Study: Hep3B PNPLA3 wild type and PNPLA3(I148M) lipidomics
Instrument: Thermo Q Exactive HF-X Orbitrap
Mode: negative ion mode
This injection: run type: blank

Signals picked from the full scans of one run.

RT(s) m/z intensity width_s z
577 761.6044 1.3e4 11 -
577 323.1226 1.2e4 15 -
577 420.9059 1.0e4 9 -
577 200.1190 7.2e3 10 -
577 309.1719 6.7e3 16 -
578 412.3879 1.2e4 28 -
578 315.1159 1.2e4 9 -
578 1201.1239 1.1e4 9 -
578 261.0991 1.0e4 14 -
579 463.8968 1.0e4 12 -
579 335.8912 9.3e3 16 -
579 295.9519 9.0e3 45 -
579 241.1445 7.9e3 15 -
580 492.8995 1.6e4 60 -
580 783.5877 1.5e4 31 -
580 795.6327 1.4e4 59 -
580 560.8868 1.1e4 8 -
580 286.0270 1.1e4 12 -
580 327.2178 7.9e3 12 -
581 214.5019 2.3e4 5 -
581 368.8897 9.1e3 7 -
582 229.0077 1.2e4 13 -
582 469.4262 9.6e3 7 -
583 750.6066 1.0e4 6 -
583 399.1847 9.8e3 19 -
583 414.8897 9.1e3 16 -
583 602.8758 1.6e4 26 -
583 951.2349 1.5e4 5 -
583 862.5957 1.4e4 43 -
583 373.0503 1.3e4 15 -
583 336.9420 1.2e4 20 -
583 953.2347 1.2e4 4 -
583 532.9424 1.0e4 7 -
583 239.1288 1.0e4 8 -
583 385.9389 9.1e3 9 -
583 530.3094 8.4e3 13 -
583 326.9733 6.5e3 6 -
584 1021.2217 2.5e4 4 -
584 1019.2232 2.3e4 5 -
584 427.3797 9.4e3 7 -
